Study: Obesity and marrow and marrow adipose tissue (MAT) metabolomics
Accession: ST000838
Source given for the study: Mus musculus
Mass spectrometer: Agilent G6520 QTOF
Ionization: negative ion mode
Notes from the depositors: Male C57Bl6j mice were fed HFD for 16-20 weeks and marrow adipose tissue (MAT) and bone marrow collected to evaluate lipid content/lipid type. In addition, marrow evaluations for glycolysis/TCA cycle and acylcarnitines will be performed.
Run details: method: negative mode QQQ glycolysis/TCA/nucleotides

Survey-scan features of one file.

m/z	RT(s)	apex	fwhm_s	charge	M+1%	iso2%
177.039	820	9.9e2	13	-	-	-
208.076	820	7.9e2	8	-	-	-
196.895	820	7.7e2	17	-	-	-
504.281	821	1.4e3	42	-	-	-
235.926	821	8.3e2	19	-	-	-
171.140	821	7.9e2	24	-	-	-
119.018	822	1.4e3	39	-	-	-
318.076	822	8.6e2	10	-	-	-
528.284	822	8.5e2	8	-	-	-
699.359	823	1.3e3	43	-	-	-
167.838	823	8.2e2	159	-	-	-
128.037	824	8.7e2	10	-	-	-
156.946	824	8.1e2	25	-	-	-
330.084	824	7.5e2	9	-	-	-
458.226	825	1.3e3	80	-	-	-
475.271	825	9.6e2	5	-	-	-
270.903	826	1.3e3	14	-	-	-
419.217	826	1.2e3	8	-	-	-
546.306	826	8.0e2	61	-	-	-
319.092	827	9.4e2	22	-	-	-
473.260	828	1.3e3	11	-	-	-
543.302	828	1.2e3	8	-	-	-
221.847	829	9.5e2	8	-	-	-
284.270	830	1.0e3	16	-	-	-
637.356	830	9.0e2	15	-	-	-
270.901	831	1.0e3	6	-	-	-
415.186	831	8.7e2	7	-	-	-
116.930	831	8.4e2	8	-	-	-
372.140	832	1.4e3	40	-	-	-
403.189	832	9.7e2	68	-	-	-
235.924	832	8.0e2	10	-	-	-
259.926	833	1.0e3	28	-	-	-
499.273	833	9.6e2	6	-	-	-
268.090	833	8.0e2	10	-	-	-
209.066	834	8.2e2	27	-	-	-
447.267	835	1.0e3	10	-	-	-
313.913	835	9.7e2	99	-	-	-
337.905	835	8.8e2	61	-	-	-
348.094	835	8.4e2	11	-	-	-
500.257	836	9.7e2	10	-	-	-
391.131	836	8.0e2	11	-	-	-
276.935	836	7.9e2	41	-	-	-
155.868	837	1.6e3	164	-	-	-
544.300	837	1.0e3	57	-	-	-
419.221	837	9.2e2	5	-	-	-
318.078	837	8.0e2	21	-	-	-
543.293	838	1.2e3	12	-	-	-
333.113	838	9.8e2	16	-	-	-
275.056	838	9.3e2	31	-	-	-
332.920	838	8.8e2	15	-	-	-
617.353	838	7.7e2	17	-	-	-
257.933	839	1.3e3	23	-	-	-
729.365	839	1.1e3	38	-	-	-
541.291	839	8.0e2	29	-	-	-
325.187	840	9.4e2	8	-	-	-
445.237	841	1.3e3	27	-	-	-
272.891	841	1.2e3	43	-	-	-
289.096	841	1.1e3	10	-	-	-
299.824	841	1.0e3	36	-	-	-
293.895	841	7.8e2	18	-	-	-
514.283	842	1.2e3	85	-	-	-
415.180	842	1.2e3	11	-	-	-
235.924	842	9.4e2	15	-	-	-
417.195	842	9.2e2	15	-	-	-
516.282	843	1.3e3	32	-	-	-
491.273	843	1.0e3	50	-	-	-
623.337	843	9.0e2	12	-	-	-
198.957	844	1.4e3	64	-	-	-
446.241	844	1.3e3	65	-	-	-
325.183	844	1.2e3	17	-	-	-
499.271	844	9.9e2	12	-	-	-
511.287	844	9.6e2	124	-	-	-
136.934	844	8.4e2	21	-	-	-
332.122	844	8.0e2	7	-	-	-
674.344	844	7.9e2	12	-	-	-
260.922	844	7.9e2	28	-	-	-
330.093	844	7.9e2	4	-	-	-
432.263	845	8.4e2	10	-	-	-
558.318	845	7.5e2	15	-	-	-
177.905	846	1.3e3	188	-	-	-
306.065	846	8.1e2	35	-	-	-
528.288	847	9.5e2	13	-	-	-
459.213	847	8.5e2	9	-	-	-
473.265	848	1.4e3	32	-	-	-
196.890	848	8.4e2	10	-	-	-
622.329	848	8.2e2	37	-	-	-
490.280	849	1.3e3	19	-	-	-
374.151	849	9.7e2	6	-	-	-
432.271	849	8.8e2	10	-	-	-
291.101	849	7.5e2	14	-	-	-
167.837	849	7.5e2	19	-	-	-
330.925	850	1.6e3	34	-	-	-
367.073	850	1.2e3	13	-	-	-
543.301	850	1.2e3	7	-	-	-
250.043	850	1.2e3	6	-	-	-
514.294	850	1.0e3	16	-	-	-
333.804	850	7.7e2	22	-	-	-
281.255	850	7.6e2	29	-	-	-
341.036	851	1.6e3	214	1	24	-
431.182	851	1.5e3	29	-	-	-
270.911	851	1.3e3	17	-	-	-
330.974	851	1.0e3	11	-	-	-
636.357	851	8.3e2	29	-	-	-
418.228	852	1.0e3	22	-	-	-
404.996	852	8.8e2	9	-	-	-
332.923	852	8.4e2	34	-	-	-
275.057	852	8.3e2	100	-	-	-
390.255	852	7.5e2	15	-	-	-
311.912	853	1.5e3	52	-	-	-
447.262	853	1.1e3	17	-	-	-
348.093	853	1.0e3	13	-	-	-
365.893	853	9.3e2	29	-	-	-
498.260	853	8.6e2	11	-	-	-
319.096	853	7.9e2	25	-	-	-
338.904	853	7.9e2	14	-	-	-
729.362	854	1.0e3	13	-	-	-
401.201	854	1.0e3	36	-	-	-
763.346	854	7.8e2	132	-	-	-
175.955	854	7.6e2	19	-	-	-
637.348	855	1.2e3	83	-	-	-
263.060	855	8.8e2	21	-	-	-
270.903	856	1.3e3	31	-	-	-
419.213	856	1.2e3	10	-	-	-
500.259	856	1.1e3	25	-	-	-
213.883	856	1.1e3	26	-	-	-
518.289	856	8.2e2	10	-	-	-
172.845	857	1.1e3	12	-	-	-
415.181	857	1.0e3	7	-	-	-
546.313	857	9.9e2	18	-	-	-
171.140	857	7.8e2	16	-	-	-
446.244	858	1.2e3	12	-	-	-
177.042	858	9.9e2	34	-	-	-
518.282	858	9.0e2	64	-	-	-
335.911	858	8.8e2	22	-	-	-
504.287	859	1.6e3	46	-	-	-
119.020	859	1.3e3	25	-	-	-
128.036	859	9.5e2	60	-	-	-
196.890	859	8.1e2	16	-	-	-
711.354	859	7.9e2	20	-	-	-
691.368	859	7.9e2	27	-	-	-
490.283	860	1.6e3	32	-	-	-
519.275	860	1.1e3	43	-	-	-
330.089	860	9.3e2	23	-	-	-
209.067	860	9.2e2	37	-	-	-
532.308	860	9.0e2	15	-	-	-
449.294	861	1.2e3	59	-	-	-
201.805	861	1.2e3	130	-	-	-
528.282	861	1.1e3	4	-	-	-
196.997	861	8.1e2	36	-	-	-
284.271	862	1.3e3	64	-	-	-
257.930	862	1.3e3	13	-	-	-
421.228	863	1.1e3	18	-	-	-
306.067	863	8.7e2	13	-	-	-
374.146	864	8.9e2	27	-	-	-
499.274	864	8.6e2	12	-	-	-
195.907	864	8.2e2	20	-	-	-
431.189	865	1.2e3	8	-	-	-
419.224	865	1.1e3	4	-	-	-
333.113	865	9.8e2	6	-	-	-
259.927	865	8.8e2	25	-	-	-
727.366	866	1.5e3	410	-	-	-
543.296	866	1.5e3	36	-	-	-
256.241	866	1.3e3	32	-	-	-
330.982	866	1.1e3	13	-	-	-
272.890	866	9.4e2	31	-	-	-
172.843	867	1.5e3	272	-	-	-
348.093	867	7.9e2	9	-	-	-
474.248	868	1.6e3	26	-	-	-
169.836	868	1.0e3	234	-	-	-
403.195	868	1.0e3	16	-	-	-
541.294	868	8.5e2	27	-	-	-
698.355	869	8.1e2	70	-	-	-
335.916	870	8.8e2	7	-	-	-
619.343	870	7.5e2	29	-	-	-
290.075	872	8.3e2	15	-	-	-
709.360	872	8.0e2	66	-	-	-
435.287	872	7.6e2	20	-	-	-
261.061	873	1.6e3	35	-	-	-
473.267	874	1.6e3	29	-	-	-
236.922	874	1.1e3	18	-	-	-
335.911	874	8.3e2	13	-	-	-
755.382	874	8.2e2	200	-	-	-
434.292	874	8.0e2	6	-	-	-
261.128	874	7.7e2	16	-	-	-
380.978	875	1.2e3	25	-	-	-
330.981	875	1.2e3	7	-	-	-
136.936	875	1.1e3	31	-	-	-
418.231	875	1.1e3	6	-	-	-
391.128	875	9.0e2	15	-	-	-
365.896	875	8.6e2	6	-	-	-
281.252	875	7.5e2	29	-	-	-
372.141	876	1.3e3	75	-	-	-
293.894	876	9.6e2	37	-	-	-
367.070	877	1.2e3	93	-	-	-
500.265	877	1.2e3	46	-	-	-
581.363	877	1.0e3	33	-	-	-
289.093	877	9.7e2	9	-	-	-
338.900	877	8.6e2	35	-	-	-
636.359	877	8.2e2	20	-	-	-
211.934	878	1.6e3	247	-	-	-
